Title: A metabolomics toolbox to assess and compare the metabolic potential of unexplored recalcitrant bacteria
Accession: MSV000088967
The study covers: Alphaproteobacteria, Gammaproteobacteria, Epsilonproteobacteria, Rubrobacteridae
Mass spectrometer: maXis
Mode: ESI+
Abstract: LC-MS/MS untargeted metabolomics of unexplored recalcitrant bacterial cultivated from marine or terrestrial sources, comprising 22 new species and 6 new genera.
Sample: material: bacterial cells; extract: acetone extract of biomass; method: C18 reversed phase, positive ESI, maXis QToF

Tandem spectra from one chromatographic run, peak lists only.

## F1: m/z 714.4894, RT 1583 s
strong (>30%): 714.4907
weak (<5%): 129.9882 226.9531 265.9640 304.9751 309.2807 310.2834

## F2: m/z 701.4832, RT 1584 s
strong (>30%): 701.4824
medium (5-30%): 90.9769 226.9523 362.9277
weak (<5%): 158.9650 283.2641 430.9148

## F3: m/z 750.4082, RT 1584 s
strong (>30%): 709.3824 714.4919 714.9933 715.4956
medium (5-30%): 129.9877 191.1447 219.0944 265.9641 299.0278 304.9755 331.1470 471.1505 710.3877 711.3829 712.3845 715.9987 747.6046 748.6057

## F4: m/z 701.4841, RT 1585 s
strong (>30%): 701.4838
medium (5-30%): 90.9768 226.9523
weak (<5%): 283.2652 294.9395 309.2813 362.9284 430.9168

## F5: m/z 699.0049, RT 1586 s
strong (>30%): 90.9768 226.9526 283.2651 309.2787

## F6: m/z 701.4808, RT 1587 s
strong (>30%): 701.4825
medium (5-30%): 90.9773 226.9525 362.9282
weak (<5%): 158.9647 430.9150

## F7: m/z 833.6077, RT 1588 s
strong (>30%): 833.6077
medium (5-30%): 831.5928

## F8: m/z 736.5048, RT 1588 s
strong (>30%): 736.5052
medium (5-30%): 701.4818 701.9875

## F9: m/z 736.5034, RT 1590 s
strong (>30%): 736.5052
weak (<5%): 309.2796 701.4827

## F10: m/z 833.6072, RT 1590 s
strong (>30%): 833.6072
medium (5-30%): 831.5944
weak (<5%): 765.4660

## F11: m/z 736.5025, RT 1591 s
strong (>30%): 736.5037
weak (<5%): 309.2792 310.2838

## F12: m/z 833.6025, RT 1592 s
strong (>30%): 833.6075
weak (<5%): 831.5935

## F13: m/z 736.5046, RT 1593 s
strong (>30%): 736.5042
weak (<5%): 309.2795 310.2837

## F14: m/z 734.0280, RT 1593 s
strong (>30%): 309.2798
medium (5-30%): 310.2836 734.0235

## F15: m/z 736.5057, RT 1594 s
strong (>30%): 736.5050
medium (5-30%): 309.2800
weak (<5%): 310.2850 734.5305

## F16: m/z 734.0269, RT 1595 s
strong (>30%): 309.2799
medium (5-30%): 69.0697 310.2834 734.0266

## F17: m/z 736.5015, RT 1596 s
strong (>30%): 736.5027
medium (5-30%): 309.2798
weak (<5%): 310.2821

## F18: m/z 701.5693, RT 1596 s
strong (>30%): 226.9521 701.5690
medium (5-30%): 90.9775 362.9261 631.4687

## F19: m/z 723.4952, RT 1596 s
strong (>30%): 723.4954

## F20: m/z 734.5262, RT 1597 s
strong (>30%): 309.2804
medium (5-30%): 310.2831 734.5269

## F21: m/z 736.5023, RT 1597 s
strong (>30%): 736.5032
medium (5-30%): 309.2800
weak (<5%): 310.2844

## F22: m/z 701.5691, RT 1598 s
strong (>30%): 701.5698
medium (5-30%): 90.9770 226.9518
weak (<5%): 362.9265

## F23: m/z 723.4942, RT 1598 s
strong (>30%): 723.4948
weak (<5%): 129.9883

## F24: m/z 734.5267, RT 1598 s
strong (>30%): 309.2794
medium (5-30%): 310.2822 731.9868 734.5265

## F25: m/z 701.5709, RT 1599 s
strong (>30%): 701.5696
medium (5-30%): 90.9770 226.9528
weak (<5%): 294.9406 362.9272 631.4680

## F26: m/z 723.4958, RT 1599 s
strong (>30%): 723.4960
weak (<5%): 283.2650 304.9741 309.2781

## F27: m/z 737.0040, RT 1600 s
strong (>30%): 737.0052
weak (<5%): 309.2812 310.2823

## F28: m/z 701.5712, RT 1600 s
strong (>30%): 701.5699
medium (5-30%): 226.9524
weak (<5%): 90.9774 362.9274 631.4660

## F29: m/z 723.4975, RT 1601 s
strong (>30%): 723.4957

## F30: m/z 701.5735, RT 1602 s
strong (>30%): 701.5710
medium (5-30%): 226.9521
weak (<5%): 90.9769 362.9283

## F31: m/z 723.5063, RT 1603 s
strong (>30%): 723.4966 723.9984

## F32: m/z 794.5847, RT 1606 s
strong (>30%): 794.5823
medium (5-30%): 220.0354 233.0562 234.0506 248.0664 249.0741
weak (<5%): 195.0273 759.0140

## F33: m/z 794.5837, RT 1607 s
strong (>30%): 794.5840
medium (5-30%): 195.0274 220.0359 233.0557 234.0516 248.0676 249.0739
weak (<5%): 758.5150 759.0168

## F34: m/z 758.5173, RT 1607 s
strong (>30%): 758.5178
weak (<5%): 309.2785

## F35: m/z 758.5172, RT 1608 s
strong (>30%): 758.5168
weak (<5%): 309.2799

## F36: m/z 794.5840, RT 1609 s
strong (>30%): 794.5833
medium (5-30%): 195.0266 220.0345 233.0561 234.0510 248.0671 249.0741 758.5154 759.0177

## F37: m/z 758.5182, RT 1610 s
strong (>30%): 758.5160
weak (<5%): 309.2794

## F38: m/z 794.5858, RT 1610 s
strong (>30%): 794.5823
medium (5-30%): 195.0268 220.0353 233.0558 234.0499 248.0667 249.0737 758.5146 759.0185
weak (<5%): 226.0851 759.5197

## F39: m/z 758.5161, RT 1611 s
strong (>30%): 758.5167
weak (<5%): 309.2794 310.2847

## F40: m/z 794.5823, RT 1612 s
strong (>30%): 794.5836
medium (5-30%): 195.0267 220.0349 233.0552 234.0506 248.0673 249.0742 758.5166 759.0181 759.5200
weak (<5%): 760.0211

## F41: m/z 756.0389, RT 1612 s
strong (>30%): 309.2798
medium (5-30%): 150.0554 756.0419

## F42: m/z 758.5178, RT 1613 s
strong (>30%): 758.5176
weak (<5%): 309.2803 310.2836 756.0413

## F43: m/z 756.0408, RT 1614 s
strong (>30%): 309.2802
medium (5-30%): 310.2843 756.0392

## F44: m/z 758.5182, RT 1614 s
strong (>30%): 758.5173
weak (<5%): 309.2804 310.2825

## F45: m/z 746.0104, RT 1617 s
strong (>30%): 745.5084 746.0107

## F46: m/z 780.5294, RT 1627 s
strong (>30%): 780.5306
medium (5-30%): 129.9882 265.9632 309.2813

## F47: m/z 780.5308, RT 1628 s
strong (>30%): 780.5305
medium (5-30%): 265.9636
weak (<5%): 90.9768 129.9884 226.9529 304.9752 309.2797

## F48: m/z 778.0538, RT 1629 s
strong (>30%): 129.9882 265.9631 309.2804
medium (5-30%): 310.2849

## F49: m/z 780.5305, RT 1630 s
strong (>30%): 780.5309
weak (<5%): 129.9886 265.9628 304.9753 309.2810

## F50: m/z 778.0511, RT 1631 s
strong (>30%): 265.9638 309.2801
medium (5-30%): 129.9878 304.9749 310.2842 778.0549

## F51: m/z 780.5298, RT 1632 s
strong (>30%): 780.5298
weak (<5%): 129.9880 265.9635 309.2794

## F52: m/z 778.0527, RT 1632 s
strong (>30%): 309.2801
medium (5-30%): 129.9885 265.9624 310.2825 778.0558

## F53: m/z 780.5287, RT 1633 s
strong (>30%): 780.5298
weak (<5%): 129.9887 265.9627 309.2801

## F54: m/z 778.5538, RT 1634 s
strong (>30%): 309.2800
medium (5-30%): 129.9877 265.9635

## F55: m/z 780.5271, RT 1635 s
strong (>30%): 780.5294
weak (<5%): 90.9773 129.9878 265.9633 309.2793 778.5521

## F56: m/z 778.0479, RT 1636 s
strong (>30%): 265.9625 309.2797
medium (5-30%): 129.9887

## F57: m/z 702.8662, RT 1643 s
strong (>30%): 90.9771 226.9524
medium (5-30%): 158.9647 294.9398 362.9277 430.9167

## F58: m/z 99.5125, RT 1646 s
strong (>30%): 72.9373 77.9988 87.0040 88.0045 97.0100
medium (5-30%): 55.9344 57.9349 59.9303 74.9378 78.9990 79.9974 81.9378 82.9970 83.9970 89.0024 96.0096 98.0072

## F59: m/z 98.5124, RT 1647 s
strong (>30%): 72.9371 87.0043
medium (5-30%): 55.9343 57.9347 59.9301 77.9986 78.9993 81.9375 82.9965 83.9968 88.0044 89.0020 96.0098 97.0099
weak (<5%): 79.9971 86.0064

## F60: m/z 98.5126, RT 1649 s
strong (>30%): 72.9372 77.9990 87.0043
medium (5-30%): 55.9346 68.9937 78.9994 81.9377 82.9968 88.0047 96.0098 97.0100
weak (<5%): 83.9972 86.0066 89.0021 97.0005

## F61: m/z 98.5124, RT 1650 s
strong (>30%): 72.9372 77.9990 87.0043
medium (5-30%): 55.9344 81.9376 82.9967 88.0046 96.0097 97.0103
weak (<5%): 57.9346 68.9938 78.9989 86.0068 89.0020

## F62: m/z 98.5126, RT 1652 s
strong (>30%): 77.9989 87.0042
medium (5-30%): 68.9936 72.9373 81.9376 82.9965 88.0047 96.0098 97.0102
weak (<5%): 55.9345 86.0066

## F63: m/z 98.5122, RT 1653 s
strong (>30%): 77.9988 87.0042
medium (5-30%): 72.9371 81.9376 82.9968 86.0067 88.0044 96.0097 97.0097
weak (<5%): 55.9345 68.9937 78.9991

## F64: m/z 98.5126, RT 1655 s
strong (>30%): 72.9371 77.9990 87.0043
medium (5-30%): 55.9341 81.9374 82.9967 88.0046 96.0099
weak (<5%): 68.9937 86.0069 95.9538 97.0099

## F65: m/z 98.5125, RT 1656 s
strong (>30%): 77.9992 87.0043
medium (5-30%): 68.9938 72.9373 81.9376 82.9967 88.0046 96.0098
weak (<5%): 55.9344 78.9993 86.0070 97.0004 97.0098

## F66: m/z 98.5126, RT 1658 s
strong (>30%): 72.9372 77.9990 87.0042
medium (5-30%): 55.9345 68.9934 81.9376 82.9967 86.0067 88.0050 96.0099
weak (<5%): 97.0098

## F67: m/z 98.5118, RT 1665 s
strong (>30%): 77.9991 87.0043
medium (5-30%): 68.9937 72.9375 81.9377 82.9967 96.0098
weak (<5%): 55.9344 86.0068 88.0048 97.0104

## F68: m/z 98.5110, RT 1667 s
strong (>30%): 72.9373 77.9989 87.0043
medium (5-30%): 55.9343 81.9376 82.9967 86.0066 88.0046 90.9482 96.0097
weak (<5%): 68.9936 97.0101

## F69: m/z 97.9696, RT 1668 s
strong (>30%): 72.9372 77.9990 87.0041
medium (5-30%): 55.9344 81.9375 82.9968 86.0066 96.0098
weak (<5%): 68.9936 88.0041

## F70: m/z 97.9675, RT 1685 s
strong (>30%): 72.9369 87.0040
medium (5-30%): 77.9988 81.9372 82.9966 86.0064 88.0044 96.0096
